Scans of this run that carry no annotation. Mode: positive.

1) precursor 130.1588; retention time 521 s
[
112.0935 11
130.1596 100
]

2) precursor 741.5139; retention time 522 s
[
117.0913 1
171.1502 1
175.1355 1
181.9511 1
213.1480 1
233.1774 1
236.1031 1
255.1532 1
330.2192 1
358.2233 1
399.2059 1
563.3813 1
563.4182 1
569.3661 1
597.3922 1
598.4039 1
720.4993 1
739.4814 1
741.5109 100
]

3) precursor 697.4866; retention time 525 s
[
115.1115 5
117.0964 4
148.0451 4
155.1074 5
157.1234 4
173.1462 3
209.1124 3
233.1129 3
253.1483 4
310.1405 2
331.2077 2
331.2504 4
339.3315 3
361.2316 5
366.2636 3
393.2248 2
399.1945 2
400.3313 3
401.2373 3
412.3627 4
553.3608 4
606.4475 2
646.1804 3
653.5218 2
658.8300 3
679.5228 3
694.5396 5
697.4848 100
]

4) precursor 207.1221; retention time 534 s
[
109.0711 48
165.1129 77
166.0924 100
167.1028 24
189.0654 84
]

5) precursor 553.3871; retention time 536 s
[
125.0783 15
142.9359 14
221.2213 11
239.1619 14
262.2605 12
263.1888 14
263.2613 13
298.3382 9
313.1833 100
314.1892 19
337.2106 11
365.1973 18
370.9605 16
387.2068 5
411.3600 12
435.2185 11
514.2696 11
535.4761 6
550.5169 15
550.6270 20
550.6684 6
551.6375 15
]

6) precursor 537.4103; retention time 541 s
[
81.0715 4
99.0469 3
166.0583 5
172.0999 5
175.1093 4
179.0646 3
201.1569 4
211.1247 7
250.2520 19
251.1310 4
295.1489 3
303.2574 3
336.8029 3
381.7969 5
402.8017 3
420.2377 3
427.7735 5
488.8034 3
489.8067 7
490.7934 4
521.4179 3
522.4882 14
522.5201 6
534.4428 3
535.2744 3
535.3715 3
535.4179 4
537.4150 100
]

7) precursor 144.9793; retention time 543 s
[
103.9571 31
104.0464 34
121.9676 98
122.9628 8
127.0738 14
131.9647 13
144.9821 100
]

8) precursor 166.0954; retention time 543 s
[
108.0631 3
124.0882 16
125.0831 2
148.0887 1
166.0972 100
]

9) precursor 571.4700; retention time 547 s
[
212.0405 3
411.3601 100
412.3678 28
413.3742 12
477.2842 4
495.4000 3
]

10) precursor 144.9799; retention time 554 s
[
84.0419 4
85.0627 6
103.0513 9
104.0478 14
121.9661 62
129.0322 7
131.9583 5
144.9820 100
]

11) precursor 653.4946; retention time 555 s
[
83.0532 2
97.0987 2
99.0410 2
117.0882 2
137.1383 3
190.9061 4
228.2037 4
256.1219 2
281.1683 2
297.1366 3
329.1620 2
333.2017 2
340.7511 2
343.1730 4
376.2316 2
397.1849 2
397.2159 2
421.2112 1
471.0978 2
483.2478 2
488.3549 1
605.2649 2
606.4675 2
607.4212 1
635.5025 1
650.5463 2
651.4844 2
653.4918 100
]

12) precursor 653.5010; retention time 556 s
[
99.0815 2
101.0719 3
169.0301 2
173.1326 2
247.9760 2
255.1424 1
273.1767 2
278.0404 2
281.1328 2
303.2012 2
341.9268 2
359.1740 2
371.2800 1
372.2730 2
409.1905 2
411.3639 2
426.2982 2
453.2108 3
485.9867 2
486.0233 2
488.3347 2
489.4092 2
536.6754 2
557.4344 2
567.2937 2
583.4362 2
636.6312 2
653.4947 100
]

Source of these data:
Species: Homo sapiens
Instrument: maXis
Preparation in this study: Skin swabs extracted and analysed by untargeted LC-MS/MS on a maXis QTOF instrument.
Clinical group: healthy
Material: skin swab
Study: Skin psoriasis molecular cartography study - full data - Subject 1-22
